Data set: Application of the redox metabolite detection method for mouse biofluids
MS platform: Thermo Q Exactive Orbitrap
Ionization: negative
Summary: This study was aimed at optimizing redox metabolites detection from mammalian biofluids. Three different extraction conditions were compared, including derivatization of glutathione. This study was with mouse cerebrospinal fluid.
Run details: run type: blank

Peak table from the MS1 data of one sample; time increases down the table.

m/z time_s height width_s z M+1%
328.925 3 1.2e4 8 - -
163.076 6 2.3e4 11 - -
89.061 6 1.9e4 12 - -
109.029 6 1.6e4 9 - -
206.047 6 1.3e4 8 - -
108.022 8 1.6e4 15 - -
163.040 8 1.4e4 11 - -
181.087 9 2.3e4 8 - -
212.075 9 2.1e4 14 - -
247.170 9 1.9e4 3 - -
75.045 9 1.9e4 18 - -
321.896 9 1.6e4 6 - -
130.087 9 1.4e4 21 - -
232.925 11 1.9e4 11 - -
376.863 11 1.5e4 9 - -
85.004 11 1.4e4 9 - -
306.216 11 1.3e4 6 - -
107.934 11 1.3e4 8 - -
341.206 11 1.2e4 6 - -
102.064 12 1.8e4 44 - -
127.004 12 1.6e4 29 - -
113.036 12 1.5e4 11 - -
221.082 12 1.4e4 9 - -
180.989 12 1.4e4 6 - -
236.079 12 1.3e4 27 - -
350.870 12 1.2e4 5 - -
108.045 12 1.2e4 6 - -
167.058 14 1.6e4 15 - -
136.017 14 1.5e4 9 - -
97.029 14 1.4e4 12 - -
188.951 14 1.2e4 8 - -
431.031 14 1.2e4 14 - -
173.046 15 1.6e4 17 - -
328.925 15 1.3e4 3 - -
153.092 17 2.3e4 35 - -
169.135 17 1.7e4 15 - -
118.927 17 1.7e4 12 - -
211.145 17 1.7e4 6 - -
152.044 17 1.6e4 14 - -
130.051 17 1.3e4 11 - -
139.076 18 2.3e4 14 - -
123.045 18 2.3e4 12 - -
162.983 18 1.5e4 11 - -
163.040 18 1.5e4 6 - -
373.063 18 1.3e4 23 - -
251.201 20 1.8e4 5 - -
126.020 20 1.6e4 21 - -
89.061 20 1.5e4 29 - -
259.921 20 1.5e4 12 - -
195.139 20 1.4e4 6 - -
153.992 20 1.3e4 8 - -
120.972 20 1.3e4 8 - -
80.012 20 1.2e4 8 - -
146.966 20 1.2e4 9 - -
126.092 21 2.3e4 18 - -
213.143 21 1.9e4 6 - -
139.040 21 1.3e4 17 - -
77.970 23 1.5e4 9 - -
108.022 23 1.4e4 11 - -
275.935 23 1.3e4 6 - -
134.047 24 2.6e4 6 - -
123.009 24 2.3e4 36 - -
221.155 24 2.0e4 9 - -
295.228 24 1.6e4 3 - -
321.174 24 1.5e4 5 - -
229.144 24 1.2e4 14 - -
402.889 24 1.2e4 3 - -
197.155 26 2.3e4 24 - -
173.118 26 1.9e4 11 - -
123.902 26 1.8e4 26 - -
215.093 26 1.3e4 9 - -
271.228 26 1.2e4 12 - -
123.045 27 2.3e4 6 - -
312.914 27 2.2e4 9 - -
124.040 27 1.9e4 17 - -
240.059 27 1.6e4 12 - -
84.991 27 1.5e4 11 - -
167.108 27 1.4e4 24 - -
359.892 27 1.4e4 9 - -
78.967 27 1.2e4 9 - -
192.103 29 1.6e4 17 - -
464.991 29 1.3e4 30 - -
299.913 29 1.2e4 8 - -
74.025 29 1.2e4 11 - -
225.025 29 1.2e4 9 - -
165.092 29 1.1e4 8 - -
139.076 31 2.7e4 8 - -
130.051 31 1.7e4 27 - -
201.077 31 1.6e4 6 - -
125.024 31 1.2e4 6 - -
134.047 32 2.6e4 14 - -
143.035 32 2.1e4 44 - -
223.077 32 2.0e4 6 - -
94.030 32 1.4e4 18 - -
170.997 32 1.2e4 8 - -
103.999 34 1.7e4 11 - -
235.134 34 1.5e4 6 - -
699.483 34 1.4e4 3 - -
191.020 34 1.3e4 8 - -
97.029 35 2.3e4 12 - -
166.044 35 1.8e4 29 - -
114.020 35 1.8e4 57 - -
139.015 35 1.5e4 8 - -
163.004 35 1.2e4 6 - -
212.075 37 1.9e4 20 - -
163.040 37 1.6e4 9 - -
130.993 37 1.5e4 18 - -
72.970 37 1.4e4 14 - -
153.056 37 1.4e4 6 - -
167.071 37 1.3e4 9 - -
297.917 38 2.6e4 4 - -
262.153 38 2.4e4 6 - -
126.092 38 1.9e4 21 - -
241.181 38 1.3e4 11 - -
109.077 38 1.3e4 6 - -
328.925 38 1.2e4 8 - -
213.113 38 1.2e4 9 - -
376.862 38 1.2e4 6 - -
221.155 40 1.8e4 5 - -
96.970 41 2.0e4 23 - -
225.150 41 1.7e4 12 - -
116.035 41 1.7e4 8 - -
259.955 41 1.6e4 11 - -
219.940 41 1.6e4 8 - -
224.028 41 1.6e4 9 - -
80.012 41 1.5e4 21 - -
421.227 41 1.3e4 9 - -
172.106 41 1.2e4 8 - -
353.216 41 1.1e4 3 - -
247.170 43 1.8e4 8 - -
166.066 43 1.7e4 32 - -
225.025 43 1.4e4 5 - -
402.888 43 1.3e4 12 - -
699.481 43 1.3e4 10 - -
310.878 44 2.1e4 4 - -
126.020 44 2.0e4 18 - -
138.056 44 1.8e4 32 - -
197.958 44 1.8e4 66 - -
250.948 44 1.7e4 9 - -
197.082 44 1.7e4 8 - -
242.176 44 1.5e4 15 - -
250.152 44 1.5e4 16 - -
252.091 44 1.3e4 8 - -
227.165 44 1.2e4 18 - -
165.997 46 2.1e4 36 - -
125.024 46 1.9e4 24 - -
341.115 46 1.8e4 9 - -
179.071 46 1.7e4 18 - -
206.163 46 1.6e4 14 - -
180.989 46 1.5e4 18 - -
167.058 46 1.2e4 11 - -
299.913 46 1.2e4 8 - -
166.015 47 1.8e4 12 - -
292.192 47 1.4e4 11 - -
213.143 49 1.9e4 20 - -
293.143 49 1.7e4 9 - -
232.925 49 1.5e4 7 - -
310.283 49 1.4e4 3 - -
206.047 49 1.4e4 8 - -
139.015 49 1.4e4 6 - -
377.237 49 1.1e4 5 - -
77.970 50 2.6e4 36 - -
85.004 50 1.7e4 11 - -
191.020 50 1.5e4 11 - -
197.097 50 1.3e4 8 - -
97.041 50 1.2e4 9 - -
105.936 52 2.5e4 50 - -
96.009 52 2.4e4 11 - -
130.095 52 2.0e4 32 - -
219.186 52 1.6e4 8 - -
431.030 52 1.3e4 6 - -
88.049 52 1.3e4 15 - -
162.983 52 1.2e4 8 - -
368.362 52 1.2e4 12 - -
211.170 52 1.1e4 6 - -
221.118 53 2.0e4 8 - -
183.139 53 1.9e4 14 - -
491.414 53 1.2e4 5 - -
466.988 53 1.1e4 5 - -
127.040 55 2.7e4 48 - -
127.004 55 2.0e4 26 - -
159.103 55 2.0e4 41 - -
201.113 55 2.0e4 26 - -
212.075 55 1.7e4 14 - -
166.958 55 1.4e4 11 - -
225.149 55 1.4e4 5 - -
381.232 55 1.3e4 11 - -
167.071 55 1.2e4 9 - -
221.155 56 2.0e4 6 - -
112.040 56 1.8e4 11 - -
74.025 56 1.4e4 8 - -
400.868 58 1.9e4 5 - -
86.025 58 1.7e4 12 - -
241.056 58 1.5e4 8 - -
226.181 58 1.5e4 8 - -
201.077 58 1.4e4 6 - -
136.017 58 1.4e4 6 - -
275.936 58 1.2e4 5 - -
403.265 58 1.2e4 11 - -
123.020 58 1.1e4 12 - -
